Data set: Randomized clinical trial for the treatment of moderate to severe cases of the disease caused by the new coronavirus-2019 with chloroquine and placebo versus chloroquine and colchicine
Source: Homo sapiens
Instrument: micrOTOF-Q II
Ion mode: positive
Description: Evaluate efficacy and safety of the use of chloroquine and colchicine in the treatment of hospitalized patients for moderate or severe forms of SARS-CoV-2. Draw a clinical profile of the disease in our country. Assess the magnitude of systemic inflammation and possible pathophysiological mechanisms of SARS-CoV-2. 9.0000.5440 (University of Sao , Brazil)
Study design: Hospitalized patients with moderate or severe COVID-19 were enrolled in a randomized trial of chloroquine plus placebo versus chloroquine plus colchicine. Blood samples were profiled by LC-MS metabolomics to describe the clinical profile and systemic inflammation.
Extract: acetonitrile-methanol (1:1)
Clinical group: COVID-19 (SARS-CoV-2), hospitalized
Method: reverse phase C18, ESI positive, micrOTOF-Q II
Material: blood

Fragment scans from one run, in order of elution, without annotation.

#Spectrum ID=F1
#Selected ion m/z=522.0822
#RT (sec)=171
| m/z | Int. |
| --- | --- |
| 46.9974 | 13 |
| 99.0964 | 24 |
| 102.0501 | 60 |
| 103.0575 | 55 |
| 111.0920 | 29 |
| 164.1760 | 16 |
| 177.0890 | 28 |
| 258.0207 | 20 |
| 302.0202 | 100 |
| 342.0000 | 12 |
| 344.0210 | 21 |
| 344.1507 | 23 |
| 346.0641 | 23 |
| 346.2856 | 6 |
| 349.0070 | 35 |
| 354.8022 | 21 |
| 457.7612 | 13 |
| 495.8365 | 21 |

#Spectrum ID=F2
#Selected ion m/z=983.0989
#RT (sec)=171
| m/z | Int. |
| --- | --- |
| 132.0565 | 12 |
| 293.0930 | 100 |
| 294.0988 | 46 |
| 295.1017 | 15 |
| 343.0502 | 12 |
| 347.0102 | 43 |
| 348.0007 | 12 |
| 461.9576 | 10 |
| 485.9615 | 9 |
| 545.0097 | 9 |
| 567.1749 | 12 |
| 592.0545 | 18 |
| 684.2230 | 10 |
| 692.0104 | 48 |
| 693.0264 | 12 |
| 694.0086 | 36 |
| 754.1635 | 10 |
| 810.0790 | 10 |

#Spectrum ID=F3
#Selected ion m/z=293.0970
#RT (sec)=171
| m/z | Int. |
| --- | --- |
| 86.0488 | 3 |
| 101.0393 | 4 |
| 102.0498 | 12 |
| 114.0561 | 35 |
| 115.0524 | 4 |
| 132.0634 | 100 |
| 133.0625 | 4 |
| 160.0581 | 51 |
| 161.0677 | 3 |
| 293.0951 | 22 |

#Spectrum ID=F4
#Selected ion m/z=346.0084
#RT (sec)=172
| m/z | Int. |
| --- | --- |
| 97.0734 | 44 |
| 98.0793 | 12 |
| 99.0876 | 23 |
| 105.9301 | 6 |
| 111.0918 | 11 |
| 112.1037 | 51 |
| 127.9962 | 6 |
| 257.0364 | 6 |
| 258.0281 | 35 |
| 259.0240 | 8 |
| 284.0163 | 10 |
| 299.0479 | 12 |
| 301.0691 | 5 |
| 302.0160 | 100 |
| 303.0203 | 26 |
| 304.0241 | 18 |
| 344.0103 | 11 |
| 346.0111 | 13 |

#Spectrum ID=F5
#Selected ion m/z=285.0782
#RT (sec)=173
| m/z | Int. |
| --- | --- |
| 91.0481 | 4 |
| 100.9897 | 3 |
| 104.0552 | 1 |
| 106.9783 | 1 |
| 117.0631 | 5 |
| 118.0583 | 9 |
| 152.0787 | 4 |
| 191.0656 | 3 |
| 242.0569 | 3 |
| 255.0813 | 4 |
| 257.0958 | 3 |
| 259.0782 | 4 |
| 285.0748 | 100 |

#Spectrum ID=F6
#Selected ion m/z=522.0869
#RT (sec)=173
| m/z | Int. |
| --- | --- |
| 45.0644 | 12 |
| 101.9628 | 10 |
| 102.0505 | 100 |
| 103.0484 | 15 |
| 104.0300 | 7 |
| 131.0043 | 8 |
| 131.0810 | 25 |
| 139.0628 | 23 |
| 177.0831 | 17 |
| 302.7603 | 9 |
| 305.0134 | 17 |
| 344.0260 | 19 |
| 345.0239 | 21 |
| 346.0128 | 65 |
| 347.0228 | 15 |
| 349.0119 | 28 |
| 392.6667 | 8 |
| 495.8203 | 21 |

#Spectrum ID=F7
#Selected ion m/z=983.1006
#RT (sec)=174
| m/z | Int. |
| --- | --- |
| 160.0598 | 17 |
| 293.1087 | 82 |
| 317.0894 | 17 |
| 331.0481 | 23 |
| 346.0050 | 19 |
| 347.0190 | 18 |
| 348.0142 | 26 |
| 457.0560 | 18 |
| 487.9850 | 26 |
| 490.9615 | 23 |
| 498.0403 | 19 |
| 516.0164 | 17 |
| 692.0147 | 100 |
| 693.0342 | 50 |
| 693.9971 | 25 |
| 695.0131 | 21 |
| 770.0366 | 18 |
| 807.0778 | 22 |

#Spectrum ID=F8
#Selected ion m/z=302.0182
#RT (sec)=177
| m/z | Int. |
| --- | --- |
| 133.0831 | 27 |
| 134.0936 | 14 |
| 177.1252 | 9 |
| 240.1413 | 10 |
| 281.8819 | 2 |
| 283.1718 | 100 |
| 283.3326 | 5 |
| 284.1709 | 14 |
| 285.1746 | 24 |
| 286.2460 | 5 |

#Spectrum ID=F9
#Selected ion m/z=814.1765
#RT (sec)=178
| m/z | Int. |
| --- | --- |
| 102.0517 | 40 |
| 293.0918 | 100 |
| 294.0994 | 50 |
| 318.0293 | 18 |
| 348.1631 | 27 |
| 384.9275 | 17 |
| 410.2316 | 32 |
| 522.0917 | 69 |
| 523.1147 | 54 |
| 523.8256 | 12 |
| 524.0787 | 9 |
| 524.7834 | 10 |
| 532.3181 | 10 |
| 548.8442 | 16 |
| 580.0735 | 26 |
| 580.9111 | 12 |
| 581.0905 | 36 |
| 730.6143 | 32 |

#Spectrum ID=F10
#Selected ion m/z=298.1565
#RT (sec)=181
| m/z | Int. |
| --- | --- |
| 95.0400 | 10 |
| 103.0408 | 77 |
| 123.9726 | 7 |
| 132.0724 | 12 |
| 133.0843 | 46 |
| 141.0385 | 12 |
| 258.0409 | 4 |
| 258.9152 | 8 |
| 260.0417 | 5 |
| 282.0843 | 5 |
| 282.9069 | 3 |
| 283.1676 | 100 |
| 283.7578 | 3 |
| 288.1895 | 4 |
| 294.3076 | 3 |

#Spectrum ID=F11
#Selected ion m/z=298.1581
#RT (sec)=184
| m/z | Int. |
| --- | --- |
| 86.0938 | 3 |
| 103.0356 | 100 |
| 106.9558 | 4 |
| 111.9602 | 5 |
| 117.1465 | 7 |
| 121.0853 | 12 |
| 215.9080 | 7 |
| 281.7608 | 7 |
| 283.1727 | 45 |
| 283.3340 | 6 |
| 283.9904 | 6 |
| 292.9453 | 3 |

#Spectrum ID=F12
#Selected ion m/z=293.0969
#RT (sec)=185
| m/z | Int. |
| --- | --- |
| 101.0436 | 10 |
| 102.0505 | 19 |
| 114.0540 | 41 |
| 115.0523 | 5 |
| 132.0631 | 100 |
| 133.0638 | 8 |
| 160.0601 | 44 |
| 161.0638 | 6 |
| 293.0982 | 17 |
